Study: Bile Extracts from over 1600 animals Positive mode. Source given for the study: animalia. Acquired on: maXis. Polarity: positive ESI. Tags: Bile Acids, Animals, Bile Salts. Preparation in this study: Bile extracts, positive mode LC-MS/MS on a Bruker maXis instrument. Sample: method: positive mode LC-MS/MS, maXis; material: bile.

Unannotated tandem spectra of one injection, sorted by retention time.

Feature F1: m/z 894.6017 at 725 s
[226.9517, 100]
[158.9635, 73]
[690.6337, 38]
[690.5898, 12]
[200.9512, 12]
[688.6334, 10]
[202.1615, 9]
[216.9170, 8]
[691.6362, 8]
[159.9682, 7]
[420.8632, 6]
[231.0219, 6]
[444.0775, 6]
[176.0691, 5]

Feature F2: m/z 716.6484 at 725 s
[716.6513, 100]
[646.6021, 31]
[226.9473, 26]
[158.9609, 17]
[169.9895, 17]
[647.6215, 14]
[582.3156, 10]
[213.9754, 9]
[647.5547, 7]
[294.9347, 7]
[404.9430, 6]
[626.7733, 6]
[583.3013, 5]
[280.9973, 5]

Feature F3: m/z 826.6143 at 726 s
[690.6356, 100]
[691.6385, 43]
[692.6321, 18]
[688.6125, 14]
[689.6068, 13]
[216.9157, 12]
[226.9454, 11]
[690.4954, 10]
[158.9628, 9]
[348.9827, 6]
[280.9968, 5]
[688.5231, 5]
[823.6567, 5]
[284.9268, 4]

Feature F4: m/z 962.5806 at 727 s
[226.9495, 100]
[158.9644, 25]
[690.6322, 22]
[691.6379, 15]
[896.7156, 14]
[294.9434, 14]
[420.8906, 11]
[552.9482, 8]
[352.8881, 8]
[689.6741, 8]
[658.5975, 7]
[691.5822, 7]
[896.5064, 6]
[147.0558, 6]

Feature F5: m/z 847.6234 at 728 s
[847.6252, 100]
[817.6096, 48]
[816.6113, 25]
[226.9517, 19]
[818.6210, 18]
[271.0892, 15]
[818.5652, 14]
[257.0792, 9]
[272.1007, 6]
[775.6004, 6]
[788.6052, 5]
[786.6041, 5]
[819.6014, 5]
[787.6031, 5]

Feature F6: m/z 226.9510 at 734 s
[162.9944, 100]
[164.9942, 28]
[172.9837, 12]
[163.9846, 7]
[135.9811, 5]
[148.0814, 5]

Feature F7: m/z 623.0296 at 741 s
[623.0316, 100]
[540.0031, 75]
[477.9901, 44]
[558.0237, 31]
[393.9699, 21]
[475.9861, 17]
[331.9374, 17]
[415.9676, 15]
[413.9846, 11]
[478.9883, 11]
[541.0006, 10]
[455.9759, 10]
[351.9545, 9]
[309.9469, 9]

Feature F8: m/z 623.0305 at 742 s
[540.0046, 100]
[623.0331, 97]
[477.9910, 35]
[475.9915, 30]
[393.9679, 29]
[558.0125, 28]
[415.9683, 17]
[331.9522, 16]
[455.9851, 15]
[413.9691, 14]
[289.9421, 11]
[333.9547, 11]
[541.0128, 10]
[395.9604, 10]

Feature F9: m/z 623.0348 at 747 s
[540.0067, 100]
[623.0306, 84]
[558.0161, 35]
[477.9887, 33]
[475.9909, 21]
[455.9865, 20]
[393.9668, 19]
[415.9710, 13]
[413.9738, 12]
[331.9536, 11]
[541.0016, 9]
[351.9618, 9]
[457.9880, 8]
[269.9365, 8]

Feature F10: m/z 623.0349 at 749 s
[540.0060, 100]
[623.0341, 88]
[558.0140, 34]
[477.9865, 30]
[475.9957, 26]
[455.9867, 22]
[393.9708, 21]
[331.9519, 16]
[415.9711, 15]
[413.9756, 12]
[541.0121, 11]
[351.9633, 9]
[289.9414, 8]
[457.9861, 7]

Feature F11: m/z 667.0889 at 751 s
[622.0343, 100]
[540.0069, 19]
[623.0012, 15]
[621.9350, 13]
[350.8160, 6]
[457.6518, 5]
[253.9092, 5]
[401.2694, 5]

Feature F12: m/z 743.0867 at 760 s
[644.0156, 100]
[122.0586, 25]
[645.0139, 17]
[354.8400, 8]
[356.8933, 7]
[248.9524, 6]
[138.9816, 6]
[399.4809, 5]

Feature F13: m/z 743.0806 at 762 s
[644.0098, 100]
[122.0587, 38]
[643.9092, 15]
[644.9973, 14]
[132.9889, 6]
[646.0236, 5]
[381.0391, 5]
[501.9105, 5]
[105.0764, 5]
[601.0831, 5]
[167.0421, 5]
[302.1751, 5]

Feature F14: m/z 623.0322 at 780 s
[540.0052, 100]
[623.0317, 87]
[477.9883, 36]
[558.0186, 33]
[393.9698, 25]
[475.9926, 23]
[455.9882, 19]
[415.9706, 16]
[331.9557, 15]
[541.0116, 13]
[413.9789, 12]
[289.9412, 8]
[351.9600, 8]
[457.9891, 7]

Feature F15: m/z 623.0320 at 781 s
[540.0057, 100]
[623.0333, 91]
[477.9886, 39]
[393.9715, 29]
[558.0170, 29]
[475.9921, 29]
[413.9765, 17]
[455.9850, 17]
[415.9713, 16]
[331.9564, 15]
[351.9618, 11]
[540.9990, 10]
[457.9856, 8]
[290.9297, 6]

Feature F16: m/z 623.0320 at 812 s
[540.0052, 100]
[623.0318, 93]
[477.9871, 40]
[558.0158, 36]
[475.9932, 26]
[393.9690, 25]
[455.9878, 20]
[415.9737, 16]
[413.9778, 15]
[541.0064, 14]
[331.9517, 13]
[351.9611, 10]
[289.9479, 8]
[457.9792, 6]

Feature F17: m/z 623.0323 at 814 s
[623.0327, 100]
[540.0071, 99]
[477.9881, 41]
[558.0168, 34]
[475.9920, 21]
[455.9854, 20]
[393.9700, 19]
[331.9539, 15]
[413.9738, 15]
[541.0085, 15]
[415.9733, 14]
[351.9603, 10]
[289.9429, 8]
[353.9571, 6]
